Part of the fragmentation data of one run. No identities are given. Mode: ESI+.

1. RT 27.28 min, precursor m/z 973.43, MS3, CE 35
m/z | intensidad %
699.5757 | 10
716.4001 | 8
826.5744 | 9
827.6539 | 7
858.4584 | 8
936.8682 | 25
937.6734 | 26
954.4751 | 34
955.4290 | 100
956.4389 | 35

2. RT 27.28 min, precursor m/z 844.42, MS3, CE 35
m/z | intensidad %
341.3137 | 4
423.1916 | 6
456.4017 | 38
585.2947 | 29
670.4967 | 10
681.2920 | 7
698.4724 | 100
716.1196 | 5
826.5392 | 52
827.3892 | 37

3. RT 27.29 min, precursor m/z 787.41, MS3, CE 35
m/z | intensidad %
652.4017 | 5
670.3067 | 10
733.4517 | 5
751.3558 | 77
752.3841 | 7
769.3349 | 100

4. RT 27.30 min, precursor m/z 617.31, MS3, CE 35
m/z | intensidad %
443.8154 | 8
581.2934 | 93
589.2861 | 5
599.3883 | 100
607.7898 | 8

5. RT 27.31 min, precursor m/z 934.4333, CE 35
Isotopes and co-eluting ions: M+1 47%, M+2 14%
m/z | intensidad %
599.3224 | 23
652.3381 | 38
653.2534 | 24
670.3043 | 47
746.3456 | 52
751.3780 | 100
752.4086 | 20
769.3483 | 90
787.3580 | 61
916.5869 | 18

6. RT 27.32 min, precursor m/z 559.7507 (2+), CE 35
m/z | intensidad %
486.8442 | 11
504.2180 | 13
542.0717 | 10
615.2879 | 24
730.3562 | 8
734.4326 | 8
859.3318 | 30
954.4460 | 24
955.4703 | 13
972.4276 | 100

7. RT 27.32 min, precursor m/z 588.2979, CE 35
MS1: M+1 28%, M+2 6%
m/z | intensidad %
285.0748 | 6
366.1818 | 5
374.2557 | 4
384.1128 | 53
402.0989 | 100

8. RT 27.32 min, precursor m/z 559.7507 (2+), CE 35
m/z | intensidad %
499.3617 | 24
504.2546 | 15
542.0336 | 11
615.3201 | 25
748.4659 | 17
859.3315 | 28
954.4622 | 16
955.4573 | 13
972.4249 | 100
973.4592 | 39

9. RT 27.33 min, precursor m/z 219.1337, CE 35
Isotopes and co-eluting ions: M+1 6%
m/z | intensidad %
131.9966 | 44
173.0172 | 80
201.0729 | 100

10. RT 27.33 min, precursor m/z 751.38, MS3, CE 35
m/z | intensidad %
581.5256 | 8
590.5501 | 4
634.3882 | 5
652.3309 | 100
715.3791 | 9
723.4551 | 17
733.4600 | 22
734.5197 | 8

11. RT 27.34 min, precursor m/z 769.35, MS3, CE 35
m/z | intensidad %
563.0031 | 8
571.3239 | 16
653.3167 | 45
670.3560 | 50
706.5754 | 8
715.1398 | 8
733.3342 | 54
734.1918 | 8
751.2570 | 100
752.4853 | 60

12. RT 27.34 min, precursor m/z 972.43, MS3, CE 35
m/z | intensidad %
609.3250 | 5
614.3586 | 5
724.6116 | 6
725.4609 | 6
826.4996 | 7
844.2271 | 6
936.4147 | 8
937.4045 | 15
954.4673 | 100
955.3960 | 39

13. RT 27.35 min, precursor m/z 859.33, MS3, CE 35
m/z | intensidad %
451.4132 | 7
584.5755 | 12
615.5582 | 9
713.2827 | 16
748.5185 | 10
806.7205 | 7
823.3372 | 12
824.4423 | 30
841.4763 | 100
842.4837 | 38

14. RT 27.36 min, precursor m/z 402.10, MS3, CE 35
m/z | intensidad %
366.2412 | 5
374.2155 | 4
384.1186 | 100
385.1819 | 4

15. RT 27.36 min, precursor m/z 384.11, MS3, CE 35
m/z | intensidad %
285.1763 | 100
338.1785 | 8
339.2011 | 6
356.2759 | 39
366.1534 | 81
367.1602 | 6

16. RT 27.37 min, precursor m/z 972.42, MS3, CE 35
m/z | intensidad %
469.3563 | 6
712.3846 | 6
826.5262 | 22
827.4331 | 11
843.6301 | 9
844.5503 | 7
936.5496 | 12
937.5799 | 8
954.4341 | 100
955.3716 | 33

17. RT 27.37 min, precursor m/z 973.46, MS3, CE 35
m/z | intensidad %
555.7028 | 8
615.2978 | 7
680.6110 | 14
711.0875 | 8
717.7675 | 8
827.4963 | 8
840.2578 | 7
937.4628 | 36
955.4761 | 100
956.3643 | 66

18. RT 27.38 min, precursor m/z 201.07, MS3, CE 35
m/z | intensidad %
155.0647 | 6
172.1116 | 6
173.0368 | 100

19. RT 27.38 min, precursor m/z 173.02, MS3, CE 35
m/z | intensidad %
85.9960 | 31
86.9837 | 100
116.9986 | 5
128.0625 | 51
143.0829 | 9
154.9691 | 6
155.9903 | 5

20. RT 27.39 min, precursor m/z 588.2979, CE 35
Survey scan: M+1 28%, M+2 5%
m/z | intensidad %
285.0950 | 4
366.2581 | 6
384.1818 | 52
402.1133 | 100

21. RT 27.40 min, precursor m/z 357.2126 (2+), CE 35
m/z | intensidad %
199.1526 | 18
227.0249 | 35
487.3179 | 100
488.4081 | 13
600.4363 | 12

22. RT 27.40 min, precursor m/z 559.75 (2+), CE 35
m/z | intensidad %
486.5491 | 9
504.2475 | 11
542.1149 | 10
615.3557 | 23
730.3900 | 9
734.3906 | 7
859.3736 | 23
954.4568 | 17
955.4736 | 6
972.4185 | 100

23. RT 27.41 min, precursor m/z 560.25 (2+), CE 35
m/z | intensidad %
486.5425 | 16
499.3828 | 36
504.1287 | 22
615.3034 | 23
748.5589 | 16
859.2956 | 28
860.4360 | 13
954.4219 | 17
972.4365 | 100
973.5101 | 37

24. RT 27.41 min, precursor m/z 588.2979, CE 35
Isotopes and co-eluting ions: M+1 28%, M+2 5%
m/z | intensidad %
366.1973 | 4
384.1344 | 42
385.2344 | 9
402.0876 | 100
403.1232 | 15

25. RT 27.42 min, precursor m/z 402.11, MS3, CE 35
m/z | intensidad %
366.3017 | 8
374.2394 | 5
384.1326 | 100

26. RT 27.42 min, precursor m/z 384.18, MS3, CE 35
m/z | intensidad %
202.1445 | 5
285.1826 | 93
338.1765 | 12
339.2280 | 6
356.1452 | 53
366.1683 | 100
367.1845 | 7

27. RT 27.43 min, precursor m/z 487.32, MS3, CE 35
m/z | intensidad %
198.0674 | 8
208.0257 | 8
209.1125 | 26
225.1845 | 31
226.0727 | 63
243.0737 | 100
245.1478 | 59
451.8548 | 4
469.3267 | 6
470.3364 | 52

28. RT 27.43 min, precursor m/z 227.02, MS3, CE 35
m/z | intensidad %
199.0653 | 100

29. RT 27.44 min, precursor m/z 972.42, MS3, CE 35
m/z | intensidad %
570.3030 | 5
696.3925 | 8
699.0834 | 6
826.3251 | 5
827.4537 | 7
844.4489 | 10
936.8234 | 19
937.5967 | 20
954.4544 | 100
955.4796 | 38

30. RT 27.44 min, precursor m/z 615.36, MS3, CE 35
m/z | intensidad %
368.0363 | 7
385.3116 | 7
451.3597 | 9
452.2974 | 9
468.7101 | 10
553.1201 | 5
579.3895 | 25
580.2230 | 37
597.4012 | 100
598.3257 | 32

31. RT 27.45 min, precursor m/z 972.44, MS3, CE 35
m/z | intensidad %
602.2709 | 5
681.2126 | 4
698.1440 | 4
824.1566 | 5
826.3020 | 5
937.3826 | 12
954.4224 | 100
955.5540 | 30

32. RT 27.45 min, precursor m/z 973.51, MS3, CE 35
m/z | intensidad %
700.4194 | 10
808.5886 | 9
809.4286 | 8
826.5833 | 15
844.7867 | 8
912.5811 | 8
937.3145 | 16
938.4901 | 24
955.4175 | 100
956.4595 | 60

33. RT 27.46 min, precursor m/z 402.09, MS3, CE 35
m/z | intensidad %
366.0936 | 6
374.2601 | 6
384.1220 | 100

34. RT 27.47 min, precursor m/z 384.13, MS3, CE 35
m/z | intensidad %
202.0677 | 5
285.1137 | 100
338.0874 | 11
339.2398 | 9
356.1245 | 40
366.1681 | 96
367.1941 | 5

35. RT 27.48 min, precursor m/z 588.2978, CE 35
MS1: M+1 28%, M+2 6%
m/z | intensidad %
285.1998 | 5
366.1638 | 5
384.1435 | 49
402.0830 | 100

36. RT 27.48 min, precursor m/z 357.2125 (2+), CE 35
m/z | intensidad %
199.0846 | 15
227.0319 | 34
487.3576 | 100
488.3643 | 12
600.3980 | 12

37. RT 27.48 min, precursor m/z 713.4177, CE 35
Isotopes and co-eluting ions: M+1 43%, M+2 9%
m/z | intensidad %
225.1075 | 18
225.9448 | 27
243.1396 | 77
341.1882 | 73
451.3378 | 20
452.3139 | 35
469.2934 | 100
487.4163 | 20
566.5062 | 15
696.4932 | 51

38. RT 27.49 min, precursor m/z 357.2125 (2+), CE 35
m/z | intensidad %
199.0744 | 17
227.0179 | 42
228.0705 | 5
487.3012 | 100
488.3182 | 25
600.3738 | 12

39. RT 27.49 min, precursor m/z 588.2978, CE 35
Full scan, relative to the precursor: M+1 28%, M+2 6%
m/z | intensidad %
384.1389 | 40
385.2494 | 7
402.1052 | 100
403.1680 | 12

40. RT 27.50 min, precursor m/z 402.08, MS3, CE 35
m/z | intensidad %
366.1834 | 4
374.2495 | 5
384.1069 | 100
385.2794 | 4

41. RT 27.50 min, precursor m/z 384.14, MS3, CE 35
m/z | intensidad %
285.1025 | 95
338.1350 | 10
339.1938 | 7
356.1059 | 46
366.2440 | 100

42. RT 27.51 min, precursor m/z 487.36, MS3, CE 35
m/z | intensidad %
184.1456 | 7
198.0390 | 7
209.1913 | 37
225.1396 | 38
226.1412 | 82
243.1097 | 100
245.2120 | 67
373.3678 | 6
469.5555 | 18
470.3989 | 62

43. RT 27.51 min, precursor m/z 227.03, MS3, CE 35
m/z | intensidad %
199.1430 | 100

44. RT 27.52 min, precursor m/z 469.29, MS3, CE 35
m/z | intensidad %
209.1308 | 9
225.3292 | 11
226.1683 | 29
243.1297 | 100
341.2639 | 66
384.6210 | 5
451.2644 | 33
452.3764 | 26

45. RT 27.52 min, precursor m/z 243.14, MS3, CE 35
m/z | intensidad %
129.1819 | 13
197.9668 | 5
225.2218 | 32
226.0642 | 100

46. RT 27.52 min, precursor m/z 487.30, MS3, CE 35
m/z | intensidad %
198.1767 | 8
208.1847 | 12
209.0911 | 38
225.0059 | 30
226.0824 | 79
243.1304 | 100
245.0463 | 61
452.4695 | 6
469.5671 | 15
470.3020 | 66

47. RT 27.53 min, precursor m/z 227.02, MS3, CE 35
m/z | intensidad %
199.0625 | 100

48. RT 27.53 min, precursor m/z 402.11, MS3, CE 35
m/z | intensidad %
366.1391 | 6
374.2102 | 5
384.1217 | 100

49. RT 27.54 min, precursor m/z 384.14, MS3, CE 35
m/z | intensidad %
201.8019 | 4
267.1757 | 4
285.0524 | 100
338.1918 | 15
339.1882 | 4
356.2065 | 48
366.2027 | 91

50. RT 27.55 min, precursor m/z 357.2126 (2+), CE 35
m/z | intensidad %
199.0524 | 14
227.0584 | 32
487.3203 | 100
488.4395 | 9
600.4662 | 10

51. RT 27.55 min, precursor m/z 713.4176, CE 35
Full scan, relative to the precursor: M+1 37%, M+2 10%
m/z | intensidad %
226.1249 | 28
227.0499 | 17
243.1541 | 67
341.2568 | 62
451.3780 | 17
452.3843 | 36
469.2081 | 100
487.3927 | 16
695.4789 | 17
696.5730 | 37

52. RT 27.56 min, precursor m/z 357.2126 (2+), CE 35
m/z | intensidad %
199.0636 | 18
227.0603 | 36
487.3301 | 100
488.4279 | 22
600.4222 | 12

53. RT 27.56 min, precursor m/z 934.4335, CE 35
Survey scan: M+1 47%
m/z | intensidad %
653.3458 | 40
670.2366 | 45
746.3901 | 64
747.4835 | 41
751.3705 | 100
752.3743 | 98
769.3276 | 98
770.4001 | 71
787.3275 | 67
788.4052 | 48

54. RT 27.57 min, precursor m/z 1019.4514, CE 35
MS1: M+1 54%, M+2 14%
m/z | intensidad %
447.2834 | 49
548.2725 | 9
555.3635 | 11
573.3180 | 16
833.5099 | 100
836.4476 | 23
854.5599 | 17
872.4352 | 27
983.4680 | 38
1001.3953 | 25

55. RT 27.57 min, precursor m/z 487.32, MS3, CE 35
m/z | intensidad %
198.0568 | 11
208.0432 | 9
209.0233 | 48
225.1507 | 47
226.1499 | 89
243.0698 | 100
245.1134 | 94
452.1492 | 7
469.5174 | 12
470.3780 | 72

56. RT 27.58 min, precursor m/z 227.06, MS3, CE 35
m/z | intensidad %
199.1259 | 100

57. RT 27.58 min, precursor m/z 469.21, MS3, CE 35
m/z | intensidad %
225.2508 | 9
226.0377 | 36
226.9821 | 5
243.1981 | 100
339.3328 | 7
341.1748 | 63
366.8835 | 6
451.7121 | 38
452.3872 | 46

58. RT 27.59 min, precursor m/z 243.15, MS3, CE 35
m/z | intensidad %
128.9802 | 8
225.1596 | 45
226.0331 | 100

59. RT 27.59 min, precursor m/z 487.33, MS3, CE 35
m/z | intensidad %
198.0776 | 10
209.1637 | 33
225.2315 | 36
226.1350 | 57
243.1658 | 100
245.1928 | 57
373.2861 | 6
469.3851 | 13
470.3791 | 56

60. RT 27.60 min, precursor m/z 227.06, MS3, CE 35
m/z | intensidad %
199.1141 | 100

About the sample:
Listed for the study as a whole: food metagenome, blank sample
Acquired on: LTQ-FT (Thermo Fisher Scientific)
This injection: organism: food metagenome; food: Yogurt
Project: Untargeted metabolome analysis of foods using LC-MS (1)
